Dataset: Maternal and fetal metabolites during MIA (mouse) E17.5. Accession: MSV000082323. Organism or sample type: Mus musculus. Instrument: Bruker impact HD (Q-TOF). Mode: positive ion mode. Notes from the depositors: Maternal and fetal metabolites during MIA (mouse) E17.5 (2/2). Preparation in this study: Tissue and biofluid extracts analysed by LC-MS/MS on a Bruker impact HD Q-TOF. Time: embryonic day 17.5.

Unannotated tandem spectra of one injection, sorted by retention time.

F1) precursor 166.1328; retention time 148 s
- mass:84.0793 | relInt:100
- mass:130.0846 | relInt:44
- mass:156.1026 | relInt:33
- mass:110.0677 | relInt:17
- mass:143.9956 | relInt:16
- mass:96.0784 | relInt:15
- mass:98.0947 | relInt:15
- mass:125.9873 | relInt:14
- mass:143.9780 | relInt:14
- mass:80.0557 | relInt:10

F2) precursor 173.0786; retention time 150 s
- mass:173.0775 | relInt:100
- mass:149.9402 | relInt:17
- mass:150.0131 | relInt:15
- mass:131.9304 | relInt:11
- mass:130.0874 | relInt:11
- mass:94.0747 | relInt:9
- mass:158.0132 | relInt:8
- mass:156.0981 | relInt:5
- mass:104.0707 | relInt:5
- mass:84.9578 | relInt:4

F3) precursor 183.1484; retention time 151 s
- mass:156.1378 | relInt:100
- mass:183.1463 | relInt:85
- mass:159.9692 | relInt:21
- mass:97.9679 | relInt:13
- mass:141.9558 | relInt:11
- mass:157.1409 | relInt:8
- mass:177.9785 | relInt:7
- mass:169.8379 | relInt:7
- mass:159.0090 | relInt:6
- mass:97.0369 | relInt:6

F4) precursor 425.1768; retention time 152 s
- mass:425.1791 | relInt:100
- mass:192.0328 | relInt:42
- mass:132.0085 | relInt:20
- mass:304.1592 | relInt:14
- mass:366.0113 | relInt:7
- mass:272.1794 | relInt:7
- mass:313.0462 | relInt:6
- mass:149.0444 | relInt:6
- mass:193.0425 | relInt:6
- mass:323.0229 | relInt:5

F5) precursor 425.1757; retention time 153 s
- mass:425.1759 | relInt:100
- mass:304.1607 | relInt:42
- mass:192.0304 | relInt:27
- mass:146.0290 | relInt:18
- mass:258.1725 | relInt:13
- mass:132.0090 | relInt:12
- mass:240.1745 | relInt:12
- mass:423.1268 | relInt:12
- mass:134.0053 | relInt:11
- mass:149.0456 | relInt:11

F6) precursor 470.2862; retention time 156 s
- mass:254.2147 | relInt:100
- mass:470.2841 | relInt:77
- mass:255.2091 | relInt:28
- mass:201.0874 | relInt:15
- mass:142.0839 | relInt:13
- mass:448.1369 | relInt:12
- mass:267.0845 | relInt:10
- mass:358.8691 | relInt:9
- mass:385.9861 | relInt:9
- mass:143.0897 | relInt:8

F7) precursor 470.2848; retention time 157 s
- mass:254.2101 | relInt:100
- mass:470.2787 | relInt:89
- mass:142.0837 | relInt:23
- mass:298.1302 | relInt:14
- mass:406.2771 | relInt:13
- mass:427.1439 | relInt:13
- mass:176.0208 | relInt:12
- mass:255.2168 | relInt:12
- mass:140.0048 | relInt:12
- mass:396.9420 | relInt:11

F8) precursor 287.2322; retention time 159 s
- mass:178.0699 | relInt:100
- mass:287.2337 | relInt:87
- mass:86.0595 | relInt:46
- mass:118.0510 | relInt:37
- mass:132.0637 | relInt:26
- mass:153.0079 | relInt:22
- mass:193.1186 | relInt:22
- mass:267.0023 | relInt:20
- mass:160.0619 | relInt:18
- mass:98.0594 | relInt:17

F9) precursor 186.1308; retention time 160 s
- mass:163.1141 | relInt:100
- mass:186.1296 | relInt:78
- mass:181.1224 | relInt:65
- mass:145.1053 | relInt:30
- mass:127.0934 | relInt:26
- mass:181.9514 | relInt:14
- mass:97.9921 | relInt:13
- mass:146.9687 | relInt:13
- mass:149.0602 | relInt:12
- mass:163.0010 | relInt:12

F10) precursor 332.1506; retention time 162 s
- mass:332.1477 | relInt:100
- mass:160.0044 | relInt:23
- mass:184.0580 | relInt:20
- mass:220.0265 | relInt:15
- mass:160.0971 | relInt:11
- mass:330.2343 | relInt:8
- mass:280.9468 | relInt:8
- mass:237.9285 | relInt:7
- mass:159.0626 | relInt:7
- mass:161.9968 | relInt:6

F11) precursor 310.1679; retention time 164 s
- mass:138.0203 | relInt:100
- mass:310.1665 | relInt:69
- mass:198.0490 | relInt:22
- mass:173.0115 | relInt:11
- mass:120.0110 | relInt:11
- mass:149.0132 | relInt:10
- mass:171.0104 | relInt:9
- mass:174.8945 | relInt:9
- mass:185.9097 | relInt:9
- mass:257.9820 | relInt:8

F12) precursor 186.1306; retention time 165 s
- mass:163.1143 | relInt:100
- mass:186.1291 | relInt:35
- mass:181.1227 | relInt:33
- mass:142.0831 | relInt:21
- mass:145.1023 | relInt:18
- mass:128.0699 | relInt:18
- mass:127.0937 | relInt:17
- mass:121.0649 | relInt:13
- mass:176.0014 | relInt:11
- mass:163.9416 | relInt:10

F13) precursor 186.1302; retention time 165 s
- mass:163.1148 | relInt:100
- mass:186.1302 | relInt:57
- mass:181.1236 | relInt:34
- mass:164.1142 | relInt:27
- mass:145.1048 | relInt:25
- mass:142.0851 | relInt:24
- mass:127.0909 | relInt:19
- mass:182.1218 | relInt:10
- mass:128.0711 | relInt:8
- mass:121.0209 | relInt:7

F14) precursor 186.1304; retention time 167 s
- mass:163.1144 | relInt:100
- mass:186.1300 | relInt:46
- mass:181.1218 | relInt:43
- mass:99.0636 | relInt:16
- mass:145.1065 | relInt:16
- mass:164.1183 | relInt:12
- mass:79.0192 | relInt:12
- mass:152.9502 | relInt:11
- mass:105.0090 | relInt:9
- mass:153.9547 | relInt:8

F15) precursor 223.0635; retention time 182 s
- mass:223.0606 | relInt:100
- mass:209.0156 | relInt:30
- mass:207.0289 | relInt:30
- mass:163.0395 | relInt:24
- mass:221.2218 | relInt:17
- mass:159.9462 | relInt:17
- mass:210.0042 | relInt:17
- mass:160.9721 | relInt:16
- mass:210.9935 | relInt:16
- mass:159.9622 | relInt:15

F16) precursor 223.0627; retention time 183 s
- mass:223.0658 | relInt:100
- mass:209.0103 | relInt:69
- mass:141.9597 | relInt:54
- mass:192.9921 | relInt:37
- mass:163.0326 | relInt:34
- mass:210.1457 | relInt:31
- mass:161.0599 | relInt:29
- mass:209.0318 | relInt:29
- mass:80.9444 | relInt:28
- mass:219.9484 | relInt:28

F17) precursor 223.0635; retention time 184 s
- mass:223.0617 | relInt:100
- mass:180.9366 | relInt:21
- mass:163.0331 | relInt:21
- mass:194.0960 | relInt:19
- mass:211.1315 | relInt:19
- mass:139.9490 | relInt:19
- mass:152.9882 | relInt:19
- mass:179.1275 | relInt:15
- mass:200.1401 | relInt:15
- mass:206.9969 | relInt:15

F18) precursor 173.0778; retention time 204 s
- mass:173.0774 | relInt:100
- mass:150.0150 | relInt:27
- mass:131.9314 | relInt:12
- mass:167.0185 | relInt:8
- mass:154.0041 | relInt:8
- mass:122.0170 | relInt:7
- mass:130.0582 | relInt:7
- mass:110.1074 | relInt:7
- mass:112.0457 | relInt:7
- mass:131.9980 | relInt:6

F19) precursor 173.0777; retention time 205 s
- mass:173.0760 | relInt:100
- mass:150.0148 | relInt:36
- mass:131.9283 | relInt:33
- mass:148.0271 | relInt:14
- mass:128.0168 | relInt:13
- mass:132.0063 | relInt:13
- mass:150.9442 | relInt:12
- mass:145.0506 | relInt:11
- mass:158.1220 | relInt:10
- mass:167.0213 | relInt:9

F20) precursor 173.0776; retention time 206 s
- mass:173.0782 | relInt:100
- mass:150.0164 | relInt:17
- mass:131.9300 | relInt:16
- mass:149.9436 | relInt:15
- mass:102.9613 | relInt:6
- mass:131.9599 | relInt:6
- mass:160.9941 | relInt:5
- mass:112.1013 | relInt:5
- mass:139.0411 | relInt:5
- mass:150.9445 | relInt:4

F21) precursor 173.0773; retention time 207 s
- mass:173.0778 | relInt:100
- mass:167.9498 | relInt:15
- mass:149.9386 | relInt:15
- mass:131.9246 | relInt:13
- mass:132.0031 | relInt:9
- mass:161.0653 | relInt:8
- mass:127.0739 | relInt:7
- mass:140.9558 | relInt:7
- mass:145.0002 | relInt:7
- mass:150.9856 | relInt:7

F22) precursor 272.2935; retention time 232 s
- mass:272.2932 | relInt:100
- mass:243.0950 | relInt:14
- mass:130.9995 | relInt:12
- mass:196.9752 | relInt:12
- mass:186.0017 | relInt:12
- mass:266.0145 | relInt:12
- mass:80.0231 | relInt:10
- mass:122.9908 | relInt:10
- mass:210.8978 | relInt:8
- mass:102.0530 | relInt:8

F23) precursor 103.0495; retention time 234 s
- mass:88.0229 | relInt:100
- mass:79.0171 | relInt:77
- mass:97.0276 | relInt:45
- mass:100.0339 | relInt:6

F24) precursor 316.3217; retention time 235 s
- mass:316.3172 | relInt:100
- mass:240.9154 | relInt:18
- mass:280.0276 | relInt:11
- mass:292.0841 | relInt:10
- mass:201.9821 | relInt:10
- mass:169.0577 | relInt:10
- mass:213.0192 | relInt:9
- mass:245.9545 | relInt:8
- mass:278.9779 | relInt:8
- mass:124.0879 | relInt:8

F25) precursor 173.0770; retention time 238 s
- mass:173.0781 | relInt:100
- mass:150.0112 | relInt:21
- mass:132.0016 | relInt:20
- mass:153.9585 | relInt:9
- mass:159.9723 | relInt:7
- mass:126.9728 | relInt:6
- mass:150.9025 | relInt:6
- mass:131.9300 | relInt:5
- mass:151.9265 | relInt:5
- mass:149.9317 | relInt:3

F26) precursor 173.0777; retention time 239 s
- mass:173.0783 | relInt:100
- mass:149.9374 | relInt:12
- mass:132.0004 | relInt:11
- mass:150.0077 | relInt:8
- mass:131.0291 | relInt:5
- mass:115.0723 | relInt:4
- mass:151.0201 | relInt:4
- mass:83.0503 | relInt:4
- mass:108.9089 | relInt:4
- mass:143.9734 | relInt:3

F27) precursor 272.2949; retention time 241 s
- mass:272.2945 | relInt:100
- mass:228.9886 | relInt:11
- mass:230.0005 | relInt:11
- mass:256.2631 | relInt:11
- mass:190.9441 | relInt:9
- mass:183.0479 | relInt:8
- mass:203.0127 | relInt:7
- mass:231.9186 | relInt:7
- mass:125.1343 | relInt:7
- mass:102.0530 | relInt:7

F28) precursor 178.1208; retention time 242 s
- mass:178.1205 | relInt:100
- mass:119.0465 | relInt:21
- mass:149.0160 | relInt:21
- mass:155.0070 | relInt:16
- mass:166.9859 | relInt:9
- mass:130.9986 | relInt:8
- mass:150.9538 | relInt:8

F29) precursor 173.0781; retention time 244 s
- mass:173.0768 | relInt:100
- mass:150.0093 | relInt:20
- mass:131.9271 | relInt:11
- mass:87.0789 | relInt:9
- mass:149.9429 | relInt:9
- mass:149.9129 | relInt:9
- mass:132.0020 | relInt:8
- mass:149.8439 | relInt:8
- mass:148.9882 | relInt:7
- mass:154.1283 | relInt:7

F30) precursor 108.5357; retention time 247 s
- mass:87.0032 | relInt:100
- mass:94.9981 | relInt:83
- mass:77.9991 | relInt:81

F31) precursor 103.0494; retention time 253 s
- mass:88.0232 | relInt:100
- mass:97.0283 | relInt:78
- mass:79.0169 | relInt:56
- mass:82.0212 | relInt:8
- mass:98.0175 | relInt:6
- mass:91.0225 | relInt:6
- mass:75.0082 | relInt:5
- mass:81.0147 | relInt:4

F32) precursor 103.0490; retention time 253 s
- mass:88.0223 | relInt:100
- mass:97.0278 | relInt:72
- mass:79.0175 | relInt:53
- mass:103.0502 | relInt:12
- mass:100.0110 | relInt:8

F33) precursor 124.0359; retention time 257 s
- mass:124.0377 | relInt:100
- mass:109.0350 | relInt:28
- mass:95.0756 | relInt:24
- mass:79.0173 | relInt:16
- mass:100.9986 | relInt:14
- mass:113.0338 | relInt:14
- mass:112.9511 | relInt:12
- mass:113.9647 | relInt:11

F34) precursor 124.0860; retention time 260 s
- mass:124.0858 | relInt:100
- mass:97.0273 | relInt:11
- mass:114.0158 | relInt:11
- mass:103.0273 | relInt:10
- mass:112.0156 | relInt:10
- mass:79.0542 | relInt:6

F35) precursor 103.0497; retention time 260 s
- mass:97.0277 | relInt:100
- mass:88.0226 | relInt:76
- mass:79.0163 | relInt:29
- mass:103.0490 | relInt:6
- mass:98.0286 | relInt:5

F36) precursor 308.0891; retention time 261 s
- mass:285.0756 | relInt:100
- mass:303.0859 | relInt:42
- mass:267.0641 | relInt:25
- mass:308.0894 | relInt:23
- mass:161.0326 | relInt:21
- mass:286.0764 | relInt:17
- mass:286.0502 | relInt:15
- mass:304.0905 | relInt:15
- mass:189.0312 | relInt:12
- mass:247.1369 | relInt:12

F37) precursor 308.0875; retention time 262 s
- mass:285.0725 | relInt:100
- mass:308.0864 | relInt:44
- mass:303.0854 | relInt:28
- mass:266.9965 | relInt:18
- mass:206.2053 | relInt:17
- mass:286.0636 | relInt:16
- mass:136.9969 | relInt:15
- mass:279.0361 | relInt:15
- mass:190.0249 | relInt:14
- mass:220.9274 | relInt:14

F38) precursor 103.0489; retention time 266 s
- mass:88.0228 | relInt:100
- mass:97.0285 | relInt:60
- mass:79.0182 | relInt:47
- mass:100.0278 | relInt:8
- mass:87.9850 | relInt:8
- mass:84.9615 | relInt:6

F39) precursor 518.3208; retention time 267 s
- mass:518.3276 | relInt:100
- mass:459.2472 | relInt:31
- mass:104.1041 | relInt:25
- mass:460.2468 | relInt:21
- mass:507.4965 | relInt:16
- mass:515.8164 | relInt:15
- mass:333.1518 | relInt:9
- mass:385.8495 | relInt:8
- mass:355.0533 | relInt:8
- mass:434.6955 | relInt:8

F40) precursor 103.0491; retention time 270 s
- mass:88.0223 | relInt:100
- mass:97.0290 | relInt:47
- mass:79.0155 | relInt:38
- mass:100.0332 | relInt:13
- mass:103.0520 | relInt:6
- mass:90.1226 | relInt:6
- mass:96.9358 | relInt:6

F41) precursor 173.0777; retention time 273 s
- mass:173.0781 | relInt:100
- mass:150.0090 | relInt:21
- mass:140.0365 | relInt:12
- mass:158.9824 | relInt:11
- mass:104.0092 | relInt:9
- mass:149.9397 | relInt:9
- mass:131.9294 | relInt:9
- mass:132.0031 | relInt:8
- mass:170.0702 | relInt:7

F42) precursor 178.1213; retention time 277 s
- mass:178.1201 | relInt:100
- mass:119.0487 | relInt:30
- mass:149.0077 | relInt:13
- mass:146.0578 | relInt:11
- mass:152.0258 | relInt:9
- mass:76.9270 | relInt:9
- mass:135.9229 | relInt:8
- mass:134.0169 | relInt:7

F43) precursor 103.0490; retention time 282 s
- mass:88.0224 | relInt:100
- mass:79.0178 | relInt:48
- mass:97.0258 | relInt:27
- mass:88.0700 | relInt:8
- mass:87.9846 | relInt:7
- mass:100.0312 | relInt:6
- mass:103.0462 | relInt:5

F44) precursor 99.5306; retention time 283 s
- mass:87.0026 | relInt:100
- mass:96.0087 | relInt:53
- mass:97.0084 | relInt:49
- mass:98.0294 | relInt:43

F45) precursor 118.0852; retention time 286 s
- mass:118.0845 | relInt:100
- mass:103.0158 | relInt:11

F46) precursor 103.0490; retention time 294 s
- mass:88.0228 | relInt:100
- mass:97.0282 | relInt:85
- mass:79.0181 | relInt:68
- mass:100.0320 | relInt:16
- mass:100.0170 | relInt:6
- mass:103.0479 | relInt:6

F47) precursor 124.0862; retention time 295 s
- mass:124.0869 | relInt:100
- mass:90.9524 | relInt:5

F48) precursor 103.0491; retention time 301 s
- mass:88.0230 | relInt:100
- mass:79.0181 | relInt:85
- mass:97.0271 | relInt:56
- mass:100.0338 | relInt:10
- mass:103.0464 | relInt:6
- mass:84.9589 | relInt:5

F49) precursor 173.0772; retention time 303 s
- mass:173.0787 | relInt:100
- mass:150.0135 | relInt:34
- mass:131.9316 | relInt:14
- mass:149.9438 | relInt:9
- mass:143.9565 | relInt:7
- mass:148.9830 | relInt:5
- mass:131.9986 | relInt:5
- mass:145.0508 | relInt:4
- mass:90.8942 | relInt:4
- mass:140.9953 | relInt:4

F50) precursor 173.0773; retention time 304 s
- mass:173.0784 | relInt:100
- mass:167.9487 | relInt:12
- mass:150.0147 | relInt:12
- mass:131.9308 | relInt:11
- mass:131.9909 | relInt:8
- mass:142.0300 | relInt:8
- mass:149.9396 | relInt:6
- mass:130.0591 | relInt:6
- mass:130.9628 | relInt:5
- mass:151.9378 | relInt:5

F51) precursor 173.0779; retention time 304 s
- mass:173.0781 | relInt:100
- mass:150.0205 | relInt:13
- mass:131.9213 | relInt:12
- mass:151.9634 | relInt:9
- mass:133.8824 | relInt:5

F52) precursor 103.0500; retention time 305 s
- mass:88.0231 | relInt:100
- mass:97.0263 | relInt:65
- mass:79.0174 | relInt:50
- mass:89.0193 | relInt:16
- mass:103.0496 | relInt:15
- mass:100.0331 | relInt:9
- mass:84.9588 | relInt:5

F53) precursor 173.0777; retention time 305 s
- mass:173.0777 | relInt:100
- mass:150.0135 | relInt:41
- mass:163.0004 | relInt:15
- mass:167.9439 | relInt:13
- mass:104.0075 | relInt:13
- mass:155.1430 | relInt:9
- mass:131.9298 | relInt:9
- mass:154.9660 | relInt:8
- mass:132.0893 | relInt:7
- mass:132.1388 | relInt:5

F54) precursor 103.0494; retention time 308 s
- mass:88.0222 | relInt:100
- mass:97.0273 | relInt:89
- mass:79.0178 | relInt:46
- mass:100.0317 | relInt:28
- mass:103.0493 | relInt:11
- mass:87.9976 | relInt:6

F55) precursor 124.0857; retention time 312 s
- mass:124.0861 | relInt:100
- mass:111.0458 | relInt:14
- mass:82.0224 | relInt:8
- mass:97.0303 | relInt:7
- mass:84.9612 | relInt:7
- mass:88.0131 | relInt:5

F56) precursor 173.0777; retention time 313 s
- mass:173.0775 | relInt:100
- mass:150.0096 | relInt:20
- mass:154.9667 | relInt:11
- mass:149.9395 | relInt:8
- mass:130.0626 | relInt:7
- mass:131.9997 | relInt:6
- mass:162.9999 | relInt:6
- mass:142.0510 | relInt:5
- mass:151.9378 | relInt:5

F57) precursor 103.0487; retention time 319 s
- mass:88.0224 | relInt:100
- mass:97.0276 | relInt:76
- mass:79.0174 | relInt:43
- mass:91.0258 | relInt:12
- mass:103.0497 | relInt:10
- mass:88.0714 | relInt:8
- mass:84.9593 | relInt:5
- mass:88.0870 | relInt:4

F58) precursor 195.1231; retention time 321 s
- mass:195.1219 | relInt:100
- mass:115.9989 | relInt:65
- mass:102.0579 | relInt:44
- mass:135.0404 | relInt:43
- mass:136.0438 | relInt:42
- mass:131.0034 | relInt:37
- mass:129.9947 | relInt:34
- mass:98.9770 | relInt:30
- mass:151.0136 | relInt:29
- mass:177.0189 | relInt:28

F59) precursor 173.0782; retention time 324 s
- mass:173.0794 | relInt:100
- mass:150.0123 | relInt:24
- mass:149.9395 | relInt:14
- mass:133.9219 | relInt:9
- mass:150.9449 | relInt:8
- mass:167.9454 | relInt:7
- mass:114.0494 | relInt:6
- mass:132.8889 | relInt:6
- mass:169.9479 | relInt:6
- mass:151.9402 | relInt:5

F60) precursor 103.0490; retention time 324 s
- mass:88.0228 | relInt:100
- mass:97.0271 | relInt:88
- mass:79.0191 | relInt:39
- mass:100.0320 | relInt:12
- mass:88.0507 | relInt:11
- mass:98.0259 | relInt:8
- mass:103.0483 | relInt:8
- mass:87.9442 | relInt:7
- mass:88.0817 | relInt:7

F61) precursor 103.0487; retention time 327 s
- mass:88.0213 | relInt:100
- mass:97.0275 | relInt:53
- mass:79.0166 | relInt:28
- mass:100.0314 | relInt:18
- mass:103.0509 | relInt:13
- mass:84.9588 | relInt:7

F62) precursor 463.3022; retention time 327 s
- mass:463.2987 | relInt:100
- mass:338.1759 | relInt:21
- mass:313.3580 | relInt:14
- mass:345.1594 | relInt:13
- mass:262.9597 | relInt:13
- mass:339.2487 | relInt:10
- mass:143.0831 | relInt:9
- mass:203.9946 | relInt:9
- mass:290.7893 | relInt:9
- mass:390.8915 | relInt:9

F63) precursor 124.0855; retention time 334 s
- mass:124.0863 | relInt:100
- mass:95.0503 | relInt:14
- mass:88.0204 | relInt:14
- mass:99.9468 | relInt:9

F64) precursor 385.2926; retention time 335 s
- mass:385.2924 | relInt:100
- mass:383.2777 | relInt:13
- mass:279.0174 | relInt:9
- mass:319.2258 | relInt:9
- mass:280.9821 | relInt:7
- mass:232.9625 | relInt:7
- mass:299.1152 | relInt:7
- mass:354.1480 | relInt:7
- mass:214.0529 | relInt:6
- mass:323.0567 | relInt:6

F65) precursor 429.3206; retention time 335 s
- mass:429.3240 | relInt:100
- mass:333.0162 | relInt:13
- mass:230.9085 | relInt:9
- mass:296.0121 | relInt:9
- mass:380.9687 | relInt:9
- mass:259.8365 | relInt:8
- mass:176.1217 | relInt:8
- mass:355.1235 | relInt:8
- mass:324.8610 | relInt:7
- mass:326.9948 | relInt:7

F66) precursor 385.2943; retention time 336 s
- mass:385.2946 | relInt:100
- mass:287.1407 | relInt:12
- mass:317.8958 | relInt:11
- mass:309.1180 | relInt:10
- mass:212.9161 | relInt:10
- mass:294.9983 | relInt:10
- mass:140.9941 | relInt:9
- mass:148.9376 | relInt:8
- mass:358.8335 | relInt:8
- mass:237.1092 | relInt:8

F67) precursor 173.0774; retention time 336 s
- mass:173.0758 | relInt:100
- mass:131.9273 | relInt:21
- mass:149.9388 | relInt:19
- mass:163.1008 | relInt:18
- mass:171.0113 | relInt:14
- mass:148.9687 | relInt:11
- mass:150.0091 | relInt:11
- mass:90.9010 | relInt:8
- mass:80.9479 | relInt:7

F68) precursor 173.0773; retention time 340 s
- mass:173.0784 | relInt:100
- mass:167.9523 | relInt:14
- mass:149.9416 | relInt:9
- mass:102.9463 | relInt:7
- mass:166.9588 | relInt:7
- mass:132.9867 | relInt:5

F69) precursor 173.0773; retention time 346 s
- mass:173.0770 | relInt:100
- mass:150.0133 | relInt:23
- mass:131.9276 | relInt:12
- mass:167.9474 | relInt:9
- mass:80.9878 | relInt:9
- mass:149.9362 | relInt:8
- mass:148.9789 | relInt:7
- mass:84.9589 | relInt:6
- mass:143.9976 | relInt:6
- mass:151.9434 | relInt:5

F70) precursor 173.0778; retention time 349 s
- mass:173.0783 | relInt:100
- mass:150.0148 | relInt:19
- mass:149.9422 | relInt:18
- mass:132.0090 | relInt:11
- mass:149.8943 | relInt:10
- mass:113.9378 | relInt:9
- mass:131.9282 | relInt:9
- mass:90.9027 | relInt:9
- mass:150.1870 | relInt:9
- mass:132.8845 | relInt:8

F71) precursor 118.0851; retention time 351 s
- mass:118.0856 | relInt:100
- mass:107.0238 | relInt:10
- mass:98.9845 | relInt:5

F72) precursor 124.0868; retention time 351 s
- mass:124.0839 | relInt:100
- mass:102.9708 | relInt:11
- mass:99.9495 | relInt:9
- mass:84.9595 | relInt:8

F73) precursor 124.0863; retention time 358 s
- mass:124.0847 | relInt:100
- mass:84.9540 | relInt:11

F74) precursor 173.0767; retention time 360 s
- mass:173.0782 | relInt:100
- mass:131.9308 | relInt:24
- mass:122.0228 | relInt:14
- mass:156.0278 | relInt:7
- mass:168.9038 | relInt:6
- mass:149.9430 | relInt:6
- mass:154.9669 | relInt:6
- mass:130.9992 | relInt:5

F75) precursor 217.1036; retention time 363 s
- mass:217.1031 | relInt:100
- mass:174.9471 | relInt:11
- mass:195.0155 | relInt:6
- mass:159.0067 | relInt:5
- mass:194.9618 | relInt:4
- mass:189.0164 | relInt:3

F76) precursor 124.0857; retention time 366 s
- mass:124.0867 | relInt:100
- mass:109.0340 | relInt:9
- mass:82.9460 | relInt:5

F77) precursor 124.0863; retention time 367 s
- mass:124.0850 | relInt:100
- mass:113.9626 | relInt:15
- mass:101.0202 | relInt:8
- mass:115.9471 | relInt:5
- mass:91.0274 | relInt:4

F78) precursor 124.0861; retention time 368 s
- mass:124.0863 | relInt:100
- mass:100.9441 | relInt:7

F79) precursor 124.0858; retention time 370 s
- mass:124.0867 | relInt:100
- mass:102.9650 | relInt:10

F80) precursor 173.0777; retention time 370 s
- mass:173.0773 | relInt:100
- mass:149.9395 | relInt:29
- mass:131.9333 | relInt:23
- mass:125.9636 | relInt:10
- mass:130.0362 | relInt:10
- mass:130.0620 | relInt:9
- mass:164.0033 | relInt:9
- mass:89.9045 | relInt:8
- mass:169.9495 | relInt:8
- mass:98.9986 | relInt:7

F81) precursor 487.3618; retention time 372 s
- mass:487.3624 | relInt:100
- mass:430.2360 | relInt:6
- mass:391.9573 | relInt:5
- mass:426.8866 | relInt:5
- mass:169.0263 | relInt:4
- mass:90.0630 | relInt:4
- mass:288.9201 | relInt:4
- mass:390.0189 | relInt:4
- mass:411.9166 | relInt:4
- mass:475.4310 | relInt:4

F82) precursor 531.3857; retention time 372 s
- mass:531.3840 | relInt:100
- mass:390.3301 | relInt:4
- mass:214.9059 | relInt:4
- mass:338.2273 | relInt:4
- mass:372.8942 | relInt:4
- mass:296.8658 | relInt:4
- mass:408.7808 | relInt:4
- mass:426.9477 | relInt:3
- mass:343.1943 | relInt:3
- mass:461.9421 | relInt:3

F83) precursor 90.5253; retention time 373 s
- mass:88.0224 | relInt:100
- mass:87.0015 | relInt:19
- mass:79.0174 | relInt:8

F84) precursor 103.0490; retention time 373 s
- mass:88.0226 | relInt:100
- mass:97.0281 | relInt:45
- mass:103.0493 | relInt:18
- mass:79.0204 | relInt:15
- mass:100.0318 | relInt:8
- mass:88.1046 | relInt:6

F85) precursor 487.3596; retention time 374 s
- mass:487.3612 | relInt:100
- mass:339.1057 | relInt:4
- mass:80.9455 | relInt:4
- mass:367.0097 | relInt:4
- mass:392.1172 | relInt:4
- mass:204.9475 | relInt:4
- mass:378.9361 | relInt:3
- mass:340.2318 | relInt:3
- mass:360.9650 | relInt:3
- mass:446.9461 | relInt:3

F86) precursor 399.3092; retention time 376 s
- mass:399.3079 | relInt:100
- mass:307.8506 | relInt:8
- mass:374.1503 | relInt:6
- mass:80.9438 | relInt:6
- mass:340.2602 | relInt:5
- mass:301.1853 | relInt:5
- mass:199.8531 | relInt:5
- mass:258.9845 | relInt:5
- mass:332.9433 | relInt:5
- mass:217.9616 | relInt:4

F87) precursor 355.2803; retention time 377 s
- mass:355.2817 | relInt:100
- mass:75.0259 | relInt:20
- mass:228.8763 | relInt:12
- mass:243.2597 | relInt:10
- mass:308.0175 | relInt:10
- mass:80.9465 | relInt:9
- mass:220.9608 | relInt:9
- mass:204.0317 | relInt:9
- mass:82.9469 | relInt:8
- mass:83.0631 | relInt:8

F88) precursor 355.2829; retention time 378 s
- mass:355.2794 | relInt:100
- mass:332.3224 | relInt:11
- mass:198.9731 | relInt:9
- mass:297.9356 | relInt:9
- mass:80.9457 | relInt:8
- mass:184.0742 | relInt:8
- mass:333.2857 | relInt:8
- mass:193.0031 | relInt:8
- mass:220.8875 | relInt:8
- mass:257.9679 | relInt:8

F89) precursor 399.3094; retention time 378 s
- mass:399.3073 | relInt:100
- mass:163.0821 | relInt:11
- mass:272.9504 | relInt:9
- mass:326.9220 | relInt:8
- mass:240.9185 | relInt:8
- mass:253.9383 | relInt:8
- mass:363.9809 | relInt:8
- mass:319.0985 | relInt:7
- mass:216.9087 | relInt:7
- mass:240.9467 | relInt:7

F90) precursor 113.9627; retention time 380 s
- mass:108.9596 | relInt:100
- mass:113.9664 | relInt:93
- mass:111.0149 | relInt:80
- mass:90.9431 | relInt:60

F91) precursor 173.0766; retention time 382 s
- mass:173.0786 | relInt:100
- mass:149.9383 | relInt:23
- mass:131.9256 | relInt:8
- mass:134.0597 | relInt:8
- mass:150.0058 | relInt:4

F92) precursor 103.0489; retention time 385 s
- mass:97.0277 | relInt:100
- mass:88.0228 | relInt:81
- mass:79.0175 | relInt:79
- mass:103.0504 | relInt:17
- mass:84.9579 | relInt:10
- mass:100.0294 | relInt:9
- mass:89.9923 | relInt:5

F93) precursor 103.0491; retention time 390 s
- mass:88.0225 | relInt:100
- mass:97.0271 | relInt:93
- mass:79.0165 | relInt:46
- mass:100.0339 | relInt:19
- mass:103.0520 | relInt:15
- mass:90.0172 | relInt:12
- mass:100.9326 | relInt:9
- mass:79.0332 | relInt:8

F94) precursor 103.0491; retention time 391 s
- mass:88.0226 | relInt:100
- mass:97.0283 | relInt:29
- mass:79.0168 | relInt:12
- mass:80.0209 | relInt:7
- mass:100.0313 | relInt:5
- mass:91.0272 | relInt:5

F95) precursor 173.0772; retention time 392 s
- mass:173.0779 | relInt:100
- mass:155.9716 | relInt:10
- mass:140.9616 | relInt:8
- mass:136.9274 | relInt:8
- mass:131.9270 | relInt:7
- mass:132.8878 | relInt:7
- mass:90.9039 | relInt:6
- mass:150.0069 | relInt:6

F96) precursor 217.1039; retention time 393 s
- mass:217.1034 | relInt:100
- mass:159.0064 | relInt:12
- mass:177.0141 | relInt:6
- mass:90.9814 | relInt:5
- mass:149.0119 | relInt:5
- mass:169.9894 | relInt:5
- mass:212.9514 | relInt:5
- mass:172.0869 | relInt:4
- mass:176.0844 | relInt:4
- mass:134.9930 | relInt:4

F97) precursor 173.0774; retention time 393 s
- mass:173.0770 | relInt:100
- mass:150.0160 | relInt:16
- mass:151.9350 | relInt:13
- mass:125.8906 | relInt:10
- mass:148.9826 | relInt:10
- mass:131.9260 | relInt:7

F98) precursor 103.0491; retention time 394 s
- mass:88.0220 | relInt:100
- mass:79.0174 | relInt:42
- mass:97.0266 | relInt:38

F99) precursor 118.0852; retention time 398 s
- mass:118.0843 | relInt:100
- mass:78.0307 | relInt:11
- mass:74.9306 | relInt:9

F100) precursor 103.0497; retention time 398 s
- mass:88.0228 | relInt:100
- mass:97.0275 | relInt:67
- mass:79.0159 | relInt:20
- mass:103.0458 | relInt:16
- mass:78.8992 | relInt:7
- mass:78.9668 | relInt:7
- mass:100.0057 | relInt:6
